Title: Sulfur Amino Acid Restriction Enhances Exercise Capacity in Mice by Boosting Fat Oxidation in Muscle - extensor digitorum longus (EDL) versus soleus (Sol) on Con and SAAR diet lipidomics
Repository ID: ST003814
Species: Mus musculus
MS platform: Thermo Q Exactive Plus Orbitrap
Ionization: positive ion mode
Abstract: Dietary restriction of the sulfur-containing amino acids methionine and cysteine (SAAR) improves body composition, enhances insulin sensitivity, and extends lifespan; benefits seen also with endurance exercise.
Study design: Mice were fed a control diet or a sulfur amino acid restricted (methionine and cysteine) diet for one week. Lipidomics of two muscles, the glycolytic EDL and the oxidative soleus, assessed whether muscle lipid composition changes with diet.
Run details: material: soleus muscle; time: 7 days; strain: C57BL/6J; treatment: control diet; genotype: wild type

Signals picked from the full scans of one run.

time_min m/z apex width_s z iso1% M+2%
10.90 447.323 2.7e5 8 - - -
10.90 335.255 2.6e5 6 - - -
10.90 377.302 2.6e5 8 - - -
10.90 391.318 2.6e5 11 - - -
10.90 453.335 2.6e5 12 - - -
10.92 406.310 7.8e5 11 - - -
10.92 475.412 4.7e5 8 - - -
10.92 844.546 4.7e5 14 1 55 -
10.92 321.239 4.3e5 10 - - -
10.92 407.313 4.2e5 13 - - -
10.92 443.220 3.2e5 10 - - -
10.92 522.488 3.1e5 11 - - -
10.92 371.315 2.9e5 10 - - -
10.92 515.443 2.5e5 12 - - -
10.95 315.231 1.5e6 10 1 21 -
10.95 794.155 1.0e6 11 1 38 -
10.95 792.574 8.0e5 13 1 55 -
10.95 593.942 6.3e5 7 - - -
10.95 533.884 5.9e5 6 - - -
10.95 882.585 5.9e5 14 1 48 -
10.95 734.097 4.9e5 11 - - -
10.95 376.328 4.3e5 73 - - -
10.95 776.579 3.9e5 10 1 40 -
10.97 964.614 1.4e6 8 1 63 -
10.97 860.540 1.4e6 8 1 53 -
10.97 640.535 9.8e5 11 1 36 -
10.97 457.286 9.5e5 10 1 32 -
10.97 526.483 7.5e5 18 1 40 -
10.97 969.569 5.1e5 7 1 64 -
10.97 273.257 4.4e5 11 - - -
10.97 305.247 4.4e5 22 - - -
10.97 440.446 3.8e5 13 - - -
10.99 822.564 1.6e6 17 1 50 10
10.99 423.419 1.2e6 10 1 25 -
10.99 375.181 6.5e5 10 1 25 -
10.99 816.575 5.9e5 32 1 54 -
10.99 402.321 3.7e5 8 - - -
11.02 457.367 3.1e5 71 - - -
11.09 820.548 1.5e6 21 1 50 -
11.09 407.388 1.1e6 13 1 28 -
11.09 424.414 2.5e5 11 - - -
11.11 616.448 1.3e6 8 1 36 -
11.11 772.548 7.0e5 13 1 46 -
11.11 312.325 6.1e5 10 - - -
11.11 329.247 5.7e5 10 - - -
11.11 602.433 4.9e5 10 1 44 -
11.11 810.491 4.7e5 10 1 51 -
11.11 630.464 3.9e5 8 1 40 -
11.11 551.326 3.4e5 8 - - -
11.11 452.445 3.2e5 14 - - -
11.11 333.315 2.7e5 68 - - -
11.13 375.325 1.8e6 77 - - -
11.13 596.509 1.0e6 10 1 33 -
11.13 814.558 8.4e5 10 1 49 -
11.13 343.299 6.5e5 73 - - -
11.13 421.440 3.8e5 11 1 38 -
11.13 628.448 3.7e5 10 1 43 -
11.13 379.356 3.4e5 94 - - -
11.13 329.283 3.3e5 73 - - -
11.13 528.498 3.1e5 17 - - -
11.16 377.340 1.3e6 72 1 25 -
11.16 358.307 5.0e5 8 - - -
11.16 537.915 4.8e5 18 - - -
11.16 430.352 4.4e5 10 - - -
11.16 376.318 3.8e5 7 - - -
11.16 383.330 3.8e5 11 - - -
11.16 552.535 3.5e5 31 1 40 -
11.16 441.334 3.1e5 11 - - -
11.16 840.538 2.9e5 30 1 70 -
11.18 336.325 2.4e6 10 1 22 -
11.18 571.354 2.0e6 34 1 40 -
11.18 535.883 8.1e5 21 1 17 -
11.18 331.299 6.2e5 67 - - -
11.18 319.299 6.1e5 14 - - -
11.18 505.461 5.7e5 15 1 34 -
11.18 386.379 4.3e5 11 - - -
11.18 864.574 4.3e5 20 - - -
11.18 468.382 3.6e5 8 1 40 -
11.20 555.889 6.1e5 24 1 15 -
11.20 580.433 5.6e5 10 1 33 -
11.20 796.512 5.2e5 15 1 47 -
11.20 341.283 3.3e5 68 1 30 -
11.23 533.884 3.7e5 13 - - -
11.23 593.905 3.2e5 10 - - -
11.25 402.336 3.5e5 10 - - -
11.25 437.446 3.1e5 6 - - -
11.25 670.459 2.5e5 31 1 47 -
11.27 435.419 2.4e6 10 1 30 -
11.30 552.483 8.6e5 10 1 35 -
11.32 776.231 8.1e5 8 1 64 50
11.32 409.403 5.9e5 13 1 28 -
11.32 658.459 4.7e5 34 1 49 -
11.32 426.430 2.6e5 13 - - -
11.32 796.547 2.5e5 14 - - -
11.34 433.415 1.5e6 8 1 29 -
11.34 459.430 1.5e6 10 1 31 -
11.34 459.417 1.2e6 8 1 29 -
11.34 524.540 1.0e6 8 1 35 -
11.34 536.540 9.9e5 10 1 33 -
11.34 382.307 8.5e5 8 - - -
11.34 482.493 7.0e5 10 1 36 -
11.34 489.427 6.9e5 10 1 32 -
11.34 461.446 6.6e5 8 1 32 -
11.34 510.524 6.2e5 10 1 35 -
11.34 467.445 5.6e5 10 1 31 -
11.34 405.383 5.0e5 8 1 30 -
11.34 719.644 4.5e5 7 1 64 -
11.34 778.500 3.5e5 18 1 47 -
11.34 484.472 2.8e5 10 - - -
11.34 566.550 2.5e5 15 1 47 -
11.37 576.582 1.2e6 10 1 37 -
11.37 824.543 4.2e5 42 1 56 -
11.37 608.597 3.9e5 15 1 45 -
11.39 594.581 1.0e6 14 1 43 -
11.39 884.543 5.5e5 11 1 51 -
11.39 822.527 5.4e5 17 1 43 -
11.39 642.210 4.2e5 7 1 40 -
11.39 836.542 3.8e5 11 1 56 -
11.42 298.310 1.5e6 10 1 21 -
11.42 524.503 1.5e6 15 1 34 7
11.42 507.477 1.4e6 14 1 34 -
11.42 580.566 5.1e5 15 1 37 -
11.42 606.581 3.0e5 14 1 42 -
11.46 444.367 5.5e5 14 - - -
11.46 261.148 4.2e5 8 - - -
11.46 640.613 3.4e5 10 1 45 -
11.46 453.466 2.9e5 10 - - -
11.46 372.325 2.8e5 10 - - -
11.46 368.294 2.7e5 11 - - -
11.46 391.530 2.7e5 8 - - -
11.46 458.398 2.6e5 8 - - -
11.46 326.341 2.6e5 10 - - -
11.49 492.404 2.0e6 11 1 37 -
11.49 850.594 8.1e5 8 1 54 17
11.49 429.239 7.8e5 8 1 28 -
11.49 450.357 7.2e5 10 1 31 -
11.49 449.337 4.8e5 11 1 31 -
11.49 495.430 4.5e5 11 1 47 -
11.49 400.341 3.3e5 10 - - -
11.49 480.368 2.8e5 10 - - -
11.51 408.325 1.5e6 10 1 34 -
11.51 508.457 7.0e5 11 1 31 -
11.51 336.311 2.9e5 7 - - -
11.51 357.299 2.8e5 8 - - -
11.56 470.420 9.2e5 11 1 26 -
11.56 783.573 7.3e5 8 1 51 -
11.56 416.372 4.1e5 11 - - -
11.56 458.419 3.4e5 10 - - -
11.56 388.342 3.2e5 10 - - -
11.56 950.634 3.0e5 15 1 62 -
11.58 393.296 1.1e6 8 1 27 -
11.58 259.190 4.4e5 10 - - -
11.60 378.229 5.4e5 10 - - -
11.60 780.516 4.6e5 17 1 40 -
11.63 374.326 3.9e5 10 - - -
11.63 516.440 3.3e5 10 1 37 -
11.67 312.325 2.1e6 17 1 22 -
11.67 808.548 7.4e5 11 1 41 15
11.67 464.430 5.5e5 11 - - -
11.67 582.545 4.5e5 25 1 38 -
11.67 320.175 4.4e5 10 - - -
11.67 361.345 3.5e5 44 1 30 -
11.70 360.167 3.5e5 10 - - -
11.70 658.292 2.8e5 10 - - -
11.72 519.513 4.5e5 10 1 33 -
11.72 616.613 3.9e5 11 1 43 -
11.75 818.590 1.5e6 23 1 46 14
11.75 345.314 5.3e5 91 - - -
11.75 662.409 3.9e5 9 1 46 34
11.75 814.558 3.8e5 11 1 49 -
11.75 762.506 2.8e5 14 1 44 -
11.77 575.305 7.9e5 10 1 33 30
11.77 386.341 3.3e5 16 1 30 -
11.79 381.314 3.8e5 10 1 27 -
11.79 352.357 3.6e5 10 - - -
11.82 385.346 6.1e5 11 1 27 16
11.84 874.566 8.5e5 11 1 50 15
11.84 542.477 5.8e5 16 1 34 -
11.84 453.429 3.4e5 13 1 32 -
11.86 838.558 1.5e6 14 1 51 -
11.86 437.446 7.9e5 10 1 30 -
11.86 477.383 5.9e5 10 - - -
11.86 494.565 4.0e5 10 1 41 -
11.86 338.140 3.1e5 11 - - -
11.86 873.217 2.5e5 8 1 41 -
11.89 875.212 1.3e6 8 1 42 14
11.89 383.399 7.1e5 10 1 30 -
11.89 303.304 4.9e5 10 - - -
11.89 379.320 4.9e5 10 1 23 -
11.89 463.367 3.0e5 10 - - -
11.89 672.402 2.9e5 11 1 46 -
11.91 374.341 9.6e5 8 1 25 -
11.91 751.603 2.7e5 13 - - -
11.91 628.613 2.5e5 10 1 48 -
11.93 473.317 4.8e5 10 1 33 -
11.93 560.422 2.7e5 7 - - -
11.93 268.263 2.6e5 10 - - -
11.96 614.597 8.6e5 11 1 44 -
11.96 489.312 7.8e5 10 1 37 -
11.96 576.417 4.6e5 6 - - -
